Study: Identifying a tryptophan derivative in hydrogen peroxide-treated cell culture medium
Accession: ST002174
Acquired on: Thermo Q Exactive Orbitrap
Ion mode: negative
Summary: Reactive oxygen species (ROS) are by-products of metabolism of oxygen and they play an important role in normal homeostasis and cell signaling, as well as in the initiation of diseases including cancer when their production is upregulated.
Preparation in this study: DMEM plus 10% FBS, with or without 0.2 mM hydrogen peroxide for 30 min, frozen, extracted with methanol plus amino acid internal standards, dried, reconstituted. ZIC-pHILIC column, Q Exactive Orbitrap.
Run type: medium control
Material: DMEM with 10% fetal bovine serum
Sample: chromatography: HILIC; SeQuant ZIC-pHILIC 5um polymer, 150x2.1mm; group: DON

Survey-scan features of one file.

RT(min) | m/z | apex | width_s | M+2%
9.42 | 258.1823 | 1.9e4 | 18 | -
9.42 | 184.0623 | 1.8e4 | 24 | -
9.42 | 151.0617 | 1.8e4 | 22 | -
9.44 | 207.0294 | 6.8e4 | 14 | -
9.44 | 136.0394 | 2.3e4 | 24 | -
9.44 | 222.0404 | 1.8e4 | 18 | -
9.46 | 170.9961 | 7.6e4 | 119 | -
9.46 | 287.0522 | 4.6e4 | 20 | -
9.46 | 308.0130 | 3.6e4 | 26 | -
9.46 | 106.0599 | 3.2e4 | 20 | -
9.46 | 260.0390 | 2.1e4 | 23 | -
9.46 | 301.9960 | 2.0e4 | 24 | -
9.48 | 94.9964 | 8.2e4 | 19 | -
9.48 | 91.0389 | 5.0e4 | 12 | -
9.48 | 283.0784 | 2.4e4 | 16 | -
9.51 | 370.8691 | 2.2e4 | 20 | -
9.53 | 358.8807 | 1.7e4 | 35 | -
9.55 | 139.0139 | 6.5e4 | 23 | -
9.55 | 201.0761 | 5.0e4 | 27 | -
9.55 | 210.0039 | 3.9e4 | 17 | -
9.55 | 91.0055 | 2.0e4 | 24 | -
9.55 | 308.9953 | 1.7e4 | 11 | -
9.57 | 155.9460 | 5.0e4 | 114 | -
9.57 | 116.9585 | 4.4e4 | 145 | -
9.60 | 159.0668 | 5.6e4 | 10 | -
9.60 | 171.0669 | 5.1e4 | 12 | -
9.60 | 175.0618 | 5.1e4 | 10 | -
9.62 | 174.9613 | 3.7e4 | 114 | -
9.62 | 234.9321 | 3.4e4 | 35 | -
9.62 | 172.9987 | 2.8e4 | 20 | -
9.62 | 173.0826 | 2.8e4 | 11 | -
9.64 | 326.0918 | 4.3e4 | 14 | -
9.66 | 167.0203 | 6.7e4 | 14 | -
9.66 | 172.9168 | 2.9e4 | 17 | -
9.66 | 197.0215 | 1.8e4 | 11 | -
9.69 | 137.9857 | 2.9e4 | 22 | -
9.74 | 93.0179 | 5.0e4 | 47 | -
9.76 | 186.0200 | 9.3e4 | 13 | -
9.76 | 91.0390 | 5.1e4 | 25 | -
9.76 | 339.0029 | 4.3e4 | 11 | -
9.76 | 226.0129 | 3.2e4 | 13 | -
9.76 | 191.0554 | 3.1e4 | 10 | -
9.76 | 164.0757 | 2.6e4 | 13 | -
9.76 | 359.9864 | 1.7e4 | 14 | -
9.79 | 105.9349 | 1.4e5 | 89 | -
9.79 | 384.9672 | 1.1e5 | 14 | -
9.79 | 204.0307 | 8.4e4 | 13 | -
9.79 | 248.0209 | 7.7e4 | 11 | -
9.79 | 351.0670 | 6.3e4 | 11 | -
9.79 | 415.9817 | 6.1e4 | 11 | -
9.79 | 107.9330 | 5.7e4 | 89 | -
9.79 | 232.9830 | 5.2e4 | 15 | -
9.79 | 270.0031 | 4.2e4 | 11 | -
9.79 | 118.9172 | 3.4e4 | 9 | -
9.79 | 462.9446 | 2.2e4 | 13 | -
9.79 | 398.0296 | 2.0e4 | 6 | -
9.79 | 195.0293 | 1.8e4 | 21 | -
9.79 | 165.0372 | 1.7e4 | 10 | -
9.79 | 205.8320 | 1.7e4 | 32 | -
9.81 | 170.0517 | 1.4e5 | 11 | -
9.81 | 165.0185 | 1.0e5 | 129 | -
9.81 | 242.0516 | 6.6e4 | 14 | -
9.81 | 344.1024 | 6.0e4 | 11 | -
9.81 | 344.0180 | 2.5e4 | 11 | -
9.81 | 165.0349 | 2.0e4 | 11 | -
9.81 | 145.0609 | 1.7e4 | 18 | -
9.83 | 85.0284 | 1.6e5 | 26 | -
9.83 | 94.9961 | 8.1e4 | 14 | -
9.83 | 203.8339 | 1.7e4 | 37 | -
9.85 | 145.0510 | 1.3e5 | 11 | -
9.85 | 122.0349 | 7.5e4 | 18 | -
9.87 | 114.9368 | 2.4e4 | 14 | -
9.87 | 361.0077 | 1.7e4 | 12 | -
9.90 | 162.9593 | 7.8e4 | 35 | -
9.90 | 94.9965 | 7.8e4 | 7 | -
9.90 | 179.0553 | 7.3e4 | 17 | -
9.90 | 96.9837 | 5.3e4 | 144 | -
9.90 | 110.9747 | 4.0e4 | 24 | -
9.90 | 134.9596 | 3.3e4 | 42 | -
9.90 | 113.0234 | 3.0e4 | 20 | -
9.90 | 172.9980 | 2.7e4 | 37 | -
9.90 | 214.8325 | 2.2e4 | 37 | -
9.90 | 212.8343 | 2.2e4 | 41 | -
9.90 | 199.0757 | 1.7e4 | 11 | -
9.90 | 283.0300 | 1.7e4 | 25 | -
9.92 | 134.9721 | 1.1e5 | 35 | -
9.92 | 228.9316 | 4.2e4 | 12 | -
9.92 | 189.0777 | 2.6e4 | 11 | -
9.92 | 204.9128 | 2.2e4 | 12 | -
9.92 | 168.9479 | 2.1e4 | 39 | -
9.92 | 284.9411 | 1.8e4 | 10 | -
9.94 | 156.9421 | 1.0e5 | 36 | -
9.94 | 125.8981 | 8.6e4 | 23 | -
9.94 | 188.9387 | 6.2e4 | 36 | -
9.94 | 222.9146 | 4.5e4 | 17 | -
9.94 | 156.9542 | 4.1e4 | 32 | -
9.94 | 195.8546 | 3.1e4 | 6 | -
9.94 | 152.9702 | 2.4e4 | 41 | -
9.94 | 262.9075 | 1.8e4 | 11 | -
9.97 | 125.8992 | 1.4e5 | 23 | -
9.97 | 173.8304 | 7.5e4 | 4 | -
9.97 | 127.8963 | 5.0e4 | 28 | -
9.97 | 140.9646 | 4.7e4 | 40 | -
9.97 | 180.9573 | 3.7e4 | 34 | -
9.97 | 197.8516 | 3.6e4 | 7 | -
9.97 | 150.9372 | 2.5e4 | 43 | -
9.99 | 74.9927 | 1.2e5 | 134 | -
9.99 | 302.0859 | 2.6e4 | 9 | -
9.99 | 76.9902 | 1.6e4 | 61 | -
10.01 | 175.8274 | 5.4e4 | 7 | -
10.01 | 91.0389 | 5.0e4 | 9 | -
10.01 | 170.8728 | 3.2e4 | 12 | -
10.01 | 180.9254 | 3.0e4 | 8 | -
10.01 | 172.8708 | 2.6e4 | 6 | -
10.01 | 168.8752 | 2.1e4 | 12 | -
10.04 | 145.0510 | 1.1e5 | 6 | -
10.04 | 131.0353 | 9.1e4 | 17 | -
10.04 | 159.0669 | 4.5e4 | 20 | -
10.04 | 152.9383 | 4.1e4 | 10 | -
10.04 | 149.0460 | 4.0e4 | 17 | -
10.04 | 171.8300 | 4.0e4 | 9 | -
10.04 | 171.0668 | 3.8e4 | 6 | -
10.04 | 230.9162 | 3.8e4 | 8 | -
10.04 | 175.0618 | 3.7e4 | 10 | -
10.04 | 172.7881 | 2.4e4 | 12 | -
10.04 | 173.0826 | 2.4e4 | 29 | -
10.04 | 122.0713 | 2.3e4 | 13 | -
10.04 | 250.0930 | 2.2e4 | 13 | -
10.04 | 154.9354 | 1.6e4 | 7 | -
10.07 | 169.8329 | 1.7e5 | 9 | -
10.07 | 96.9210 | 9.8e4 | 6 | -
10.07 | 171.8319 | 8.4e4 | 13 | -
10.07 | 285.1143 | 4.4e4 | 19 | -
10.07 | 118.9506 | 3.6e4 | 23 | -
10.07 | 178.8223 | 3.4e4 | 10 | -
10.07 | 254.1002 | 2.9e4 | 13 | -
10.07 | 338.0626 | 2.6e4 | 7 | -
10.07 | 176.8285 | 2.3e4 | 12 | -
10.07 | 198.8916 | 2.1e4 | 6 | -
10.07 | 245.1140 | 1.8e4 | 21 | -
10.07 | 120.9477 | 1.7e4 | 20 | -
10.07 | 132.9197 | 1.7e4 | 7 | -
10.09 | 74.9608 | 1.2e5 | 17 | -
10.09 | 268.9014 | 1.0e5 | 12 | -
10.09 | 197.8073 | 1.0e5 | 15 | -
10.09 | 199.8043 | 5.6e4 | 13 | -
10.09 | 270.8984 | 4.0e4 | 12 | -
10.09 | 207.0295 | 3.0e4 | 10 | -
10.09 | 135.8937 | 2.8e4 | 23 | -
10.09 | 210.8752 | 2.3e4 | 13 | -
10.09 | 161.8413 | 2.1e4 | 8 | -
10.09 | 346.8787 | 1.9e4 | 19 | -
10.11 | 212.9280 | 1.5e5 | 13 | -
10.11 | 136.8621 | 1.3e5 | 11 | -
10.11 | 189.0760 | 9.5e4 | 8 | -
10.11 | 118.9172 | 7.7e4 | 10 | -
10.11 | 159.9045 | 5.6e4 | 10 | -
10.11 | 182.9293 | 5.4e4 | 8 | -
10.11 | 203.0918 | 4.3e4 | 9 | -
10.11 | 119.9459 | 4.0e4 | 12 | -
10.11 | 76.9578 | 4.0e4 | 20 | -
10.11 | 179.0342 | 3.5e4 | 8 | -
10.11 | 252.8839 | 2.9e4 | 8 | -
10.11 | 290.0883 | 2.8e4 | 16 | -
10.11 | 138.8591 | 2.5e4 | 25 | -
10.11 | 326.0649 | 2.3e4 | 8 | -
10.11 | 184.9266 | 2.2e4 | 7 | -
10.11 | 159.8443 | 2.2e4 | 12 | -
10.11 | 215.0556 | 2.1e4 | 67 | -
10.11 | 232.9008 | 2.0e4 | 9 | -
10.11 | 201.0764 | 1.9e4 | 9 | -
10.11 | 138.0186 | 1.8e4 | 44 | -
10.14 | 364.8894 | 1.4e5 | 15 | 46
10.14 | 290.9059 | 5.4e4 | 15 | -
10.14 | 234.9212 | 5.2e4 | 13 | -
10.14 | 230.9036 | 4.0e4 | 10 | -
10.14 | 110.9334 | 3.3e4 | 31 | -
10.14 | 366.0574 | 2.7e4 | 10 | -
10.14 | 254.8819 | 2.2e4 | 10 | -
10.14 | 184.8615 | 2.1e4 | 9 | -
10.14 | 266.8807 | 1.9e4 | 6 | -
10.14 | 284.7750 | 1.9e4 | 9 | -
10.14 | 137.8910 | 1.8e4 | 16 | -
10.14 | 131.9557 | 1.8e4 | 17 | -
10.16 | 181.0710 | 1.4e5 | 13 | -
10.16 | 285.0455 | 1.2e5 | 10 | -
10.16 | 150.8857 | 1.1e5 | 13 | -
10.16 | 108.9364 | 8.9e4 | 33 | -
10.16 | 268.8010 | 8.6e4 | 12 | -
10.16 | 233.9239 | 7.9e4 | 16 | -
10.16 | 187.0604 | 7.1e4 | 16 | -
10.16 | 266.8040 | 5.0e4 | 12 | -
10.16 | 412.0728 | 4.5e4 | 10 | -
10.16 | 112.9220 | 4.1e4 | 25 | -
10.16 | 277.9314 | 4.1e4 | 19 | -
10.16 | 154.8798 | 3.8e4 | 14 | -
10.16 | 160.0605 | 3.6e4 | 19 | -
10.16 | 212.8389 | 3.1e4 | 12 | -
10.16 | 363.0232 | 2.7e4 | 10 | -
10.16 | 316.9023 | 2.5e4 | 17 | -
10.16 | 272.7951 | 1.9e4 | 12 | -
10.16 | 170.0451 | 1.9e4 | 16 | -
10.16 | 186.8584 | 1.8e4 | 10 | -
10.16 | 433.8967 | 1.8e4 | 17 | -
10.16 | 326.7598 | 1.7e4 | 11 | -
10.16 | 339.9273 | 1.6e4 | 10 | -
10.18 | 132.9533 | 1.4e5 | 14 | -
10.18 | 152.8827 | 1.1e5 | 14 | -
10.18 | 390.8862 | 9.2e4 | 14 | 51
10.18 | 257.9246 | 8.2e4 | 19 | -
10.18 | 136.8907 | 7.6e4 | 19 | -
10.18 | 204.8248 | 6.9e4 | 13 | -
10.18 | 270.7980 | 6.6e4 | 12 | -
10.18 | 262.7840 | 5.4e4 | 10 | -
10.18 | 210.8418 | 5.2e4 | 12 | -
10.18 | 208.9880 | 5.0e4 | 11 | -
10.18 | 159.0652 | 5.0e4 | 31 | -
10.18 | 202.8277 | 4.7e4 | 11 | -
10.18 | 315.9049 | 4.7e4 | 17 | -
10.18 | 334.9130 | 4.4e4 | 17 | -
10.18 | 208.8449 | 4.1e4 | 13 | -
10.18 | 414.8762 | 3.6e4 | 16 | -
10.18 | 284.0492 | 3.6e4 | 10 | -
10.18 | 440.8723 | 3.4e4 | 14 | 50
10.18 | 264.7811 | 3.1e4 | 13 | -
10.18 | 191.0667 | 3.0e4 | 11 | -
10.18 | 260.7868 | 2.9e4 | 11 | -
10.18 | 389.8899 | 2.7e4 | 13 | -
10.18 | 304.0159 | 2.6e4 | 13 | -
10.18 | 439.8764 | 2.4e4 | 13 | -
10.18 | 205.8862 | 1.8e4 | 10 | -
10.18 | 357.9382 | 1.8e4 | 11 | -
10.21 | 96.9857 | 1.6e5 | 9 | -
10.21 | 245.0431 | 1.2e5 | 20 | 36
10.21 | 406.9027 | 8.1e4 | 13 | -
10.21 | 134.8825 | 6.4e4 | 14 | -
10.21 | 108.9008 | 6.2e4 | 27 | -
10.21 | 275.9353 | 5.7e4 | 19 | -
10.21 | 335.9024 | 5.4e4 | 19 | -
10.21 | 136.8765 | 4.0e4 | 10 | -
10.21 | 434.8929 | 3.9e4 | 16 | 46
10.21 | 138.8745 | 3.8e4 | 9 | -
10.21 | 198.9338 | 3.6e4 | 19 | -
10.21 | 157.0358 | 3.6e4 | 11 | -
10.21 | 396.8652 | 3.4e4 | 14 | -
10.21 | 208.8779 | 3.2e4 | 11 | -
10.21 | 356.9156 | 2.5e4 | 14 | -
10.21 | 174.9461 | 2.2e4 | 24 | -
10.21 | 190.8916 | 1.9e4 | 7 | -
10.23 | 148.8628 | 1.0e5 | 18 | -
10.23 | 248.0541 | 7.0e4 | 27 | -
10.23 | 171.0669 | 3.9e4 | 10 | -
10.23 | 260.9178 | 3.4e4 | 19 | -
10.23 | 206.8219 | 3.4e4 | 14 | -
10.23 | 202.9280 | 2.3e4 | 19 | -
10.23 | 106.0202 | 2.2e4 | 43 | -
10.23 | 189.0776 | 1.8e4 | 8 | -
10.23 | 116.0243 | 1.7e4 | 10 | -
10.26 | 200.9309 | 5.6e4 | 16 | -
10.26 | 110.8979 | 4.4e4 | 25 | -
10.26 | 132.9452 | 3.5e4 | 19 | -
10.26 | 379.9094 | 2.1e4 | 14 | -
10.26 | 94.9407 | 1.6e4 | 18 | -
10.28 | 259.9206 | 5.3e4 | 19 | -
10.28 | 253.9416 | 3.0e4 | 19 | -
10.28 | 278.9284 | 2.2e4 | 19 | -
10.28 | 92.9110 | 1.7e4 | 14 | -
10.30 | 98.9838 | 9.1e4 | 19 | -
10.30 | 110.9249 | 6.3e4 | 27 | -
10.30 | 380.9056 | 3.9e4 | 18 | -
10.30 | 97.0205 | 3.8e4 | 10 | -
10.30 | 193.0136 | 3.4e4 | 16 | -
10.33 | 199.9533 | 3.2e4 | 18 | -
10.33 | 354.9862 | 2.8e4 | 13 | -
10.33 | 302.9279 | 1.9e4 | 10 | -
10.33 | 149.0234 | 1.7e4 | 23 | -
10.33 | 110.9157 | 1.7e4 | 10 | -
10.35 | 211.0008 | 1.7e5 | 12 | -
10.35 | 126.9025 | 1.2e5 | 27 | -
10.35 | 254.9384 | 8.7e4 | 16 | -
10.35 | 346.8914 | 6.9e4 | 15 | 34
10.35 | 251.9451 | 5.7e4 | 18 | -
10.35 | 236.9277 | 2.8e4 | 16 | -
10.35 | 356.9832 | 2.6e4 | 10 | -
10.35 | 200.9505 | 2.1e4 | 19 | -
10.37 | 98.9481 | 1.0e5 | 16 | -
10.37 | 96.9852 | 1.0e5 | 10 | -
10.37 | 197.9573 | 8.2e4 | 18 | -
10.37 | 123.9482 | 7.5e4 | 15 | -
10.37 | 125.9453 | 7.5e4 | 13 | -
10.37 | 234.9308 | 6.6e4 | 17 | -
10.37 | 106.9216 | 5.1e4 | 13 | -
10.37 | 91.9657 | 3.4e4 | 10 | -
10.37 | 328.4844 | 2.5e4 | 10 | -
10.37 | 329.4830 | 2.5e4 | 13 | -
10.37 | 330.4817 | 2.3e4 | 12 | -
10.37 | 233.9343 | 1.8e4 | 16 | -
10.41 | 144.9690 | 1.2e5 | 13 | -
10.41 | 128.8995 | 9.8e4 | 27 | -
10.41 | 248.9792 | 6.6e4 | 11 | -
10.41 | 301.9827 | 5.3e4 | 12 | -
10.41 | 250.9762 | 4.7e4 | 11 | -
10.41 | 462.9900 | 4.2e4 | 12 | -
10.41 | 303.9798 | 4.1e4 | 12 | -
10.41 | 108.9187 | 3.9e4 | 15 | -
10.41 | 199.9697 | 3.5e4 | 13 | -
10.41 | 460.9932 | 3.0e4 | 8 | -
10.41 | 127.9423 | 2.7e4 | 16 | -
10.41 | 305.9768 | 2.2e4 | 10 | -
10.41 | 178.9488 | 2.1e4 | 15 | -
10.43 | 246.9821 | 3.3e4 | 13 | -
10.43 | 95.9847 | 3.1e4 | 17 | -
10.46 | 361.0075 | 1.4e5 | 8 | -
10.46 | 346.0561 | 7.4e4 | 11 | -
10.46 | 174.9852 | 6.5e4 | 17 | -
10.46 | 196.0643 | 3.7e4 | 25 | -
10.46 | 112.9625 | 3.6e4 | 16 | -
10.46 | 409.9868 | 3.4e4 | 14 | -
10.46 | 360.0111 | 3.3e4 | 6 | -
10.46 | 214.0482 | 2.8e4 | 26 | -
10.46 | 325.1262 | 2.4e4 | 14 | -
10.46 | 247.0604 | 2.2e4 | 25 | -
10.46 | 229.0251 | 2.1e4 | 44 | -
10.46 | 411.9840 | 2.0e4 | 6 | -
10.46 | 104.0342 | 1.7e4 | 24 | -
10.46 | 94.9559 | 1.7e4 | 22 | -
10.46 | 156.0423 | 1.6e4 | 8 | -
10.48 | 98.9476 | 9.1e4 | 14 | -
10.48 | 352.0283 | 8.4e4 | 9 | -
10.48 | 318.0102 | 8.0e4 | 9 | -
10.48 | 188.0688 | 7.6e4 | 10 | -
10.48 | 145.0511 | 6.0e4 | 16 | -
10.48 | 282.0335 | 5.6e4 | 9 | -
10.48 | 275.0540 | 5.3e4 | 17 | -
10.48 | 92.9589 | 4.2e4 | 31 | -
10.48 | 346.0856 | 3.5e4 | 10 | -
10.48 | 102.0185 | 3.4e4 | 22 | -
10.48 | 609.1324 | 3.2e4 | 6 | -
10.48 | 113.0060 | 3.1e4 | 22 | -
10.48 | 197.0385 | 2.9e4 | 9 | -
10.48 | 282.0653 | 2.8e4 | 12 | -
10.48 | 407.9898 | 2.7e4 | 10 | -
10.48 | 318.0421 | 2.1e4 | 6 | -
10.48 | 307.1147 | 2.1e4 | 11 | -
10.48 | 107.0368 | 1.8e4 | 37 | -
10.48 | 153.0482 | 1.8e4 | 11 | -
10.48 | 277.0509 | 1.7e4 | 15 | -
10.51 | 350.0311 | 1.3e5 | 10 | -
10.51 | 217.0861 | 1.1e5 | 6 | -
10.51 | 344.0885 | 1.0e5 | 10 | -
10.51 | 98.9832 | 9.0e4 | 9 | -
10.51 | 165.0396 | 7.7e4 | 10 | -
10.51 | 116.0342 | 6.2e4 | 16 | -
10.51 | 100.9700 | 6.0e4 | 27 | -
10.51 | 189.0762 | 4.0e4 | 8 | -
10.51 | 157.0496 | 3.6e4 | 88 | -
10.51 | 241.0290 | 3.5e4 | 9 | -
10.51 | 607.1351 | 3.1e4 | 11 | -
10.51 | 127.0138 | 2.7e4 | 30 | -
10.51 | 823.9393 | 2.4e4 | 6 | -
10.51 | 354.0255 | 2.1e4 | 9 | -
10.51 | 242.1470 | 2.0e4 | 11 | -
10.51 | 256.2361 | 2.0e4 | 60 | -
10.51 | 185.0812 | 1.9e4 | 117 | -
10.51 | 100.5637 | 1.8e4 | 19 | -
10.51 | 353.5426 | 1.7e4 | 35 | -
10.51 | 88.3862 | 1.7e4 | 16 | -
10.51 | 158.0814 | 1.7e4 | 37 | -
10.51 | 133.8873 | 1.6e4 | 13 | -
10.54 | 134.8650 | 1.7e5 | 41 | -
10.54 | 549.1762 | 1.7e5 | 10 | 34
10.54 | 219.0335 | 1.4e5 | 10 | -
10.54 | 176.8253 | 1.2e5 | 5 | -
10.54 | 472.1363 | 6.5e4 | 10 | -
10.54 | 80.9157 | 5.8e4 | 34 | -
10.54 | 291.9814 | 5.2e4 | 10 | -
10.54 | 78.9178 | 5.0e4 | 29 | -
10.54 | 152.8711 | 4.3e4 | 8 | -
10.54 | 218.0399 | 3.8e4 | 8 | -
10.54 | 142.0500 | 3.6e4 | 26 | -
10.54 | 94.2010 | 3.5e4 | 6 | -
10.54 | 94.7787 | 3.5e4 | 8 | -
10.54 | 395.0964 | 3.5e4 | 10 | -
10.54 | 396.0461 | 3.3e4 | 10 | -
10.54 | 213.0622 | 2.5e4 | 6 | -
10.54 | 898.7336 | 2.4e4 | 10 | -
10.54 | 117.0546 | 2.3e4 | 58 | -
10.54 | 461.7672 | 2.3e4 | 11 | -
10.54 | 293.9775 | 1.7e4 | 6 | -
10.54 | 354.0722 | 1.7e4 | 7 | -
10.54 | 89.0080 | 1.6e4 | 30 | -
10.56 | 136.8622 | 1.4e5 | 31 | -
10.56 | 197.8073 | 1.4e5 | 10 | -
10.56 | 258.9822 | 1.3e5 | 11 | -
10.56 | 260.9802 | 1.3e5 | 11 | -
10.56 | 194.0453 | 1.3e5 | 11 | -
10.56 | 175.0604 | 1.1e5 | 30 | -
10.56 | 217.0887 | 7.8e4 | 10 | -
10.56 | 167.8359 | 7.7e4 | 6 | -
10.56 | 169.8327 | 7.6e4 | 6 | -
